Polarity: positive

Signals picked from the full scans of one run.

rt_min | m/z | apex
16.27 | 638.642 | 5.3e1
16.27 | 644.595 | 4.9e1
16.27 | 486.493 | 1.7e1
16.28 | 635.605 | 4.1e1
16.28 | 602.566 | 3.8e1
16.28 | 563.525 | 3.1e1
16.28 | 500.504 | 1.7e1
16.28 | 145.979 | 1.0e1
16.29 | 616.579 | 4.9e1
16.29 | 611.617 | 2.8e1
16.29 | 558.506 | 2.3e1
16.30 | 406.324 | 4.5e1
16.30 | 591.549 | 4.2e1
16.30 | 401.278 | 2.8e1
16.30 | 243.885 | 2.4e1
16.30 | 576.548 | 5.6e1
16.30 | 577.536 | 4.7e1
16.30 | 540.539 | 4.6e1
16.30 | 605.553 | 4.3e1
16.30 | 663.644 | 3.8e1
16.30 | 184.986 | 3.8e1
16.30 | 623.618 | 3.5e1
16.30 | 657.591 | 2.8e1
16.30 | 611.631 | 2.6e1
16.30 | 599.509 | 1.7e1
16.30 | 485.392 | 1.7e1
16.31 | 103.958 | 2.7e1
16.31 | 613.546 | 2.4e1
16.31 | 371.283 | 2.1e1
16.31 | 469.359 | 1.7e1
16.32 | 666.644 | 4.1e1
16.32 | 542.563 | 3.2e1
16.32 | 600.527 | 3.2e1
16.32 | 656.589 | 3.1e1
16.32 | 143.960 | 3.1e1
16.32 | 434.336 | 2.2e1
16.33 | 554.553 | 5.7e1
16.33 | 406.329 | 5.3e1
16.33 | 567.571 | 3.4e1
16.33 | 535.492 | 3.0e1
16.33 | 709.594 | 1.5e1
16.33 | 697.644 | 1.3e1
16.34 | 638.650 | 4.7e1
16.34 | 690.670 | 4.3e1
16.34 | 677.674 | 3.0e1
16.34 | 730.687 | 2.8e1
16.34 | 540.442 | 2.1e1
16.34 | 521.468 | 2.0e1
16.34 | 649.460 | 1.1e1
16.35 | 680.668 | 3.6e1
16.35 | 380.331 | 2.3e1
16.35 | 667.563 | 1.8e1
16.35 | 548.509 | 4.8e1
16.35 | 660.639 | 4.4e1
16.35 | 633.603 | 4.1e1
16.35 | 581.572 | 4.1e1
16.35 | 631.592 | 3.1e1
16.35 | 537.507 | 2.9e1
16.36 | 596.601 | 5.5e1
16.36 | 650.653 | 4.8e1
16.36 | 630.590 | 4.6e1
16.36 | 602.556 | 4.2e1
16.36 | 574.523 | 3.9e1
16.36 | 539.524 | 3.7e1
16.36 | 217.105 | 2.3e1
16.36 | 584.504 | 2.2e1
16.36 | 507.466 | 1.4e1
16.37 | 560.515 | 4.3e1
16.37 | 605.573 | 3.8e1
16.37 | 619.587 | 3.6e1
16.37 | 528.411 | 2.5e1
16.37 | 506.455 | 1.9e1
16.37 | 528.539 | 1.7e1
16.37 | 105.954 | 1.3e1
16.38 | 524.509 | 4.8e1
16.38 | 663.471 | 2.8e1
16.38 | 511.486 | 2.3e1
16.38 | 512.401 | 1.6e1
16.39 | 644.595 | 4.8e1
16.39 | 588.540 | 4.2e1
16.39 | 692.699 | 3.6e1
16.39 | 684.626 | 3.3e1
16.39 | 724.657 | 2.4e1
16.39 | 671.604 | 2.3e1
16.39 | 136.021 | 1.8e1
16.40 | 538.520 | 5.4e1
16.40 | 182.191 | 4.9e1
16.40 | 567.561 | 4.4e1
16.40 | 595.583 | 4.3e1
16.40 | 642.597 | 4.0e1
16.40 | 674.637 | 3.9e1
16.40 | 615.544 | 3.4e1
16.40 | 575.510 | 3.2e1
16.40 | 103.956 | 2.8e1
16.40 | 102.128 | 2.6e1
16.40 | 772.760 | 1.4e1
16.40 | 470.465 | 1.3e1
16.41 | 619.576 | 3.8e1
16.41 | 339.344 | 2.2e1
16.41 | 676.657 | 4.4e1
16.41 | 631.577 | 3.6e1
16.41 | 551.532 | 3.5e1
16.41 | 112.087 | 2.4e1
16.41 | 371.267 | 1.9e1
16.41 | 750.529 | 1.0e1
16.41 | 142.097 | 9.1e0
16.42 | 550.524 | 5.7e1
16.42 | 589.529 | 3.7e1
16.42 | 658.613 | 3.7e1
16.42 | 661.623 | 3.1e1
16.42 | 573.497 | 2.9e1
16.42 | 534.492 | 2.9e1
16.43 | 601.535 | 3.5e1
16.43 | 523.480 | 3.1e1
16.43 | 659.610 | 3.1e1
16.43 | 561.508 | 2.5e1
16.43 | 533.475 | 2.2e1
16.43 | 141.980 | 2.0e1
16.43 | 171.148 | 1.0e1
16.44 | 652.647 | 4.6e1
16.44 | 630.584 | 4.5e1
16.44 | 560.500 | 3.1e1
16.44 | 445.310 | 2.8e1
16.44 | 682.607 | 2.6e1
16.44 | 555.563 | 2.0e1
16.44 | 519.462 | 2.0e1
16.44 | 186.980 | 1.3e1
16.44 | 111.520 | 1.3e1
16.44 | 757.707 | 1.2e1
16.45 | 635.610 | 4.9e1
16.45 | 603.548 | 4.3e1
16.45 | 626.564 | 3.3e1
16.45 | 570.454 | 2.6e1
16.46 | 614.549 | 4.8e1
16.46 | 662.635 | 4.6e1
16.46 | 565.536 | 4.5e1
16.46 | 570.581 | 2.6e1
16.46 | 572.509 | 2.6e1
16.46 | 413.273 | 2.5e1
16.46 | 547.488 | 2.4e1
16.46 | 429.318 | 2.2e1
16.46 | 149.025 | 1.4e1
16.46 | 564.540 | 5.6e1
16.46 | 512.504 | 3.3e1
16.46 | 666.683 | 2.8e1
16.46 | 764.538 | 1.9e1
16.47 | 633.599 | 4.7e1
16.47 | 557.456 | 2.1e1
16.48 | 628.565 | 4.6e1
16.48 | 793.551 | 2.9e1
16.48 | 541.547 | 1.4e1
16.48 | 449.377 | 1.3e1
16.48 | 481.433 | 1.1e1
16.49 | 590.549 | 5.7e1
16.49 | 664.666 | 3.9e1
16.49 | 536.515 | 3.8e1
16.49 | 184.986 | 2.5e1
16.49 | 145.954 | 1.4e1
16.50 | 512.517 | 3.2e1
16.50 | 584.598 | 2.3e1
16.50 | 139.985 | 2.1e1
16.50 | 763.516 | 2.0e1
16.50 | 492.459 | 1.3e1
16.50 | 791.553 | 1.2e1
16.51 | 646.618 | 5.6e1
16.51 | 536.504 | 4.4e1
16.51 | 684.612 | 3.7e1
16.51 | 509.476 | 2.1e1
16.51 | 141.981 | 1.3e1
16.52 | 554.556 | 4.7e1
16.52 | 103.956 | 2.7e1
16.52 | 273.172 | 1.6e1
16.52 | 577.369 | 1.6e1
16.52 | 538.528 | 5.3e1
16.52 | 609.604 | 4.3e1
16.52 | 663.473 | 3.2e1
16.52 | 525.509 | 2.4e1
16.52 | 217.109 | 2.3e1
16.53 | 662.646 | 5.7e1
16.53 | 704.688 | 3.1e1
16.53 | 506.451 | 2.5e1
16.53 | 105.957 | 1.5e1
16.53 | 129.991 | 1.3e1
16.54 | 607.584 | 5.0e1
16.54 | 692.688 | 3.0e1
16.54 | 445.319 | 3.0e1
16.54 | 561.499 | 2.7e1
16.54 | 598.509 | 2.0e1
16.55 | 619.573 | 4.9e1
16.55 | 413.269 | 4.3e1
16.55 | 532.477 | 2.7e1
16.55 | 139.990 | 1.8e1
16.55 | 768.708 | 1.0e1
16.56 | 579.561 | 3.7e1
16.56 | 710.636 | 3.1e1
16.56 | 429.313 | 2.9e1
16.56 | 523.495 | 2.6e1
16.56 | 677.658 | 2.5e1
16.56 | 691.482 | 1.8e1
16.56 | 170.097 | 1.5e1
16.57 | 623.622 | 3.5e1
16.57 | 313.238 | 3.1e1
16.57 | 641.561 | 2.6e1
16.57 | 693.460 | 2.4e1
16.57 | 663.442 | 2.1e1
16.57 | 355.279 | 1.9e1
16.57 | 664.654 | 4.7e1
16.57 | 601.530 | 3.9e1
16.57 | 661.474 | 2.8e1
16.57 | 790.602 | 1.1e1
16.58 | 273.166 | 2.2e1
16.59 | 616.565 | 5.0e1
16.59 | 567.549 | 4.2e1
16.59 | 713.620 | 2.1e1
16.59 | 703.668 | 1.9e1
16.60 | 646.603 | 5.0e1
16.60 | 614.538 | 4.2e1
16.60 | 603.554 | 3.9e1
16.60 | 647.610 | 3.6e1
16.60 | 551.516 | 3.4e1
16.60 | 587.529 | 2.8e1
16.60 | 735.661 | 1.8e1
16.60 | 575.383 | 1.6e1
16.61 | 554.549 | 5.7e1
16.61 | 538.529 | 4.7e1
16.61 | 357.256 | 4.4e1
16.61 | 146.981 | 4.2e1
16.61 | 560.495 | 3.5e1
16.61 | 705.706 | 1.7e1
16.61 | 715.196 | 1.3e1
16.61 | 171.148 | 1.1e1
16.62 | 562.527 | 4.8e1
16.62 | 663.635 | 4.2e1
16.62 | 595.586 | 4.1e1
16.62 | 633.596 | 3.5e1
16.63 | 635.604 | 4.7e1
16.63 | 623.597 | 3.9e1
16.63 | 643.570 | 3.8e1
16.63 | 668.606 | 3.6e1
16.63 | 687.622 | 2.5e1
16.63 | 521.462 | 2.4e1
16.63 | 585.498 | 2.4e1
16.63 | 556.558 | 2.2e1
16.63 | 473.342 | 1.8e1
16.63 | 576.534 | 5.4e1
16.63 | 636.633 | 5.2e1
16.63 | 406.323 | 5.0e1
16.63 | 657.575 | 3.0e1
16.63 | 443.336 | 2.4e1
16.63 | 407.331 | 2.2e1
16.63 | 635.393 | 1.2e1
16.64 | 664.659 | 5.3e1
16.64 | 607.590 | 4.8e1
16.64 | 401.286 | 4.5e1
16.64 | 645.595 | 3.5e1
16.64 | 522.489 | 3.5e1
16.64 | 549.498 | 3.3e1
16.64 | 712.647 | 2.1e1
16.64 | 371.267 | 2.0e1
16.65 | 658.593 | 3.9e1
16.65 | 642.586 | 2.8e1
16.65 | 671.614 | 2.5e1
16.65 | 129.988 | 2.2e1
16.65 | 408.366 | 2.1e1
16.66 | 357.262 | 4.2e1
16.66 | 583.573 | 3.2e1
16.66 | 710.650 | 2.2e1
16.66 | 623.499 | 1.5e1
16.66 | 927.231 | 1.4e1
16.67 | 565.544 | 4.7e1
16.67 | 601.523 | 3.7e1
16.67 | 600.526 | 3.2e1
16.67 | 563.523 | 3.2e1
16.67 | 512.505 | 2.8e1
16.67 | 498.490 | 2.5e1
16.67 | 584.608 | 2.0e1
16.68 | 605.574 | 5.5e1
16.68 | 630.584 | 4.0e1
16.68 | 485.369 | 2.8e1
16.68 | 597.607 | 2.5e1
16.68 | 674.646 | 4.4e1
16.68 | 621.603 | 4.3e1
16.68 | 540.538 | 4.1e1
16.68 | 574.515 | 3.6e1
16.68 | 700.617 | 3.3e1
16.68 | 547.485 | 2.9e1
16.68 | 535.491 | 2.3e1
16.68 | 459.342 | 1.6e1
16.68 | 488.378 | 1.4e1
16.69 | 633.591 | 4.7e1
16.69 | 660.634 | 4.5e1
16.69 | 692.690 | 3.5e1
16.69 | 567.557 | 3.4e1
16.69 | 611.611 | 2.9e1
16.69 | 112.088 | 2.1e1
16.69 | 748.742 | 1.6e1
16.69 | 124.087 | 1.1e1
16.70 | 562.517 | 4.5e1
16.71 | 619.574 | 4.5e1
16.71 | 510.485 | 3.3e1
16.71 | 526.528 | 3.3e1
16.71 | 523.478 | 3.2e1
16.71 | 714.664 | 2.7e1
16.72 | 338.337 | 4.8e1
16.72 | 581.564 | 4.4e1
16.72 | 783.569 | 3.5e1
16.72 | 532.469 | 2.3e1
16.73 | 512.514 | 2.6e1
16.73 | 429.328 | 1.9e1
16.74 | 595.582 | 4.4e1
16.74 | 520.476 | 2.5e1
16.74 | 546.482 | 2.2e1
16.74 | 623.619 | 5.3e1
16.74 | 678.666 | 4.8e1
16.74 | 664.663 | 4.8e1
16.74 | 690.664 | 3.8e1
16.74 | 702.679 | 3.5e1
16.74 | 102.126 | 3.4e1
16.74 | 612.176 | 3.1e1
16.74 | 103.958 | 2.9e1
16.74 | 563.537 | 2.8e1
16.75 | 649.630 | 4.3e1
16.75 | 666.675 | 3.2e1
16.75 | 641.561 | 2.9e1
16.75 | 380.331 | 1.7e1
16.76 | 610.173 | 5.6e1
16.76 | 652.646 | 4.9e1
16.76 | 313.231 | 2.6e1
16.76 | 452.404 | 1.4e1
16.76 | 685.414 | 1.0e1
16.77 | 632.605 | 5.5e1
16.77 | 565.533 | 4.5e1
16.77 | 628.578 | 3.3e1
16.77 | 718.700 | 3.0e1
16.77 | 625.205 | 1.7e1
16.78 | 619.577 | 4.6e1
16.78 | 659.597 | 3.5e1
16.78 | 722.726 | 2.3e1
16.78 | 485.376 | 1.8e1
16.78 | 475.379 | 1.1e1
16.79 | 644.599 | 5.0e1
16.79 | 550.528 | 4.9e1
16.79 | 614.531 | 4.7e1
16.79 | 593.559 | 4.2e1
16.79 | 406.329 | 3.4e1
16.79 | 487.362 | 2.9e1
16.79 | 677.657 | 2.5e1
16.79 | 684.617 | 2.5e1
16.79 | 217.104 | 2.4e1
16.79 | 556.431 | 1.4e1
16.79 | 167.031 | 1.0e1
16.79 | 605.565 | 5.1e1
16.79 | 146.982 | 4.2e1
16.79 | 392.284 | 3.6e1
16.79 | 560.511 | 3.0e1
16.79 | 598.605 | 3.0e1
16.79 | 585.489 | 2.5e1
16.79 | 544.478 | 2.0e1
16.79 | 124.088 | 1.4e1
16.79 | 527.520 | 1.1e1
16.80 | 552.542 | 5.7e1
16.80 | 630.571 | 5.2e1
16.80 | 647.611 | 4.6e1
16.80 | 631.568 | 4.4e1
16.80 | 575.518 | 4.3e1
16.80 | 443.329 | 2.9e1
16.80 | 273.172 | 2.2e1
16.80 | 331.202 | 1.2e1
16.81 | 674.639 | 4.6e1
16.81 | 681.635 | 2.8e1
16.82 | 645.592 | 4.8e1
16.82 | 548.496 | 4.1e1
16.82 | 599.519 | 3.5e1
16.82 | 313.236 | 3.2e1
16.82 | 696.661 | 3.1e1
16.82 | 584.616 | 2.3e1
16.82 | 597.612 | 2.3e1
16.82 | 533.356 | 1.7e1
16.82 | 685.441 | 1.6e1
16.83 | 609.581 | 4.7e1
16.83 | 660.626 | 4.2e1
16.83 | 577.542 | 3.7e1
16.83 | 680.683 | 3.6e1
16.83 | 401.293 | 3.5e1
16.83 | 666.681 | 3.5e1
16.83 | 529.417 | 2.2e1
16.83 | 558.494 | 2.2e1
16.83 | 509.484 | 2.0e1
16.83 | 504.435 | 1.9e1
16.83 | 491.419 | 1.6e1
16.83 | 440.358 | 1.5e1
16.83 | 527.423 | 1.2e1
16.84 | 593.566 | 4.7e1
16.84 | 686.641 | 3.4e1
16.84 | 663.628 | 3.2e1
16.84 | 445.312 | 2.6e1
16.84 | 597.595 | 2.4e1
16.84 | 715.616 | 2.3e1
16.84 | 719.710 | 2.1e1
16.84 | 498.386 | 1.5e1
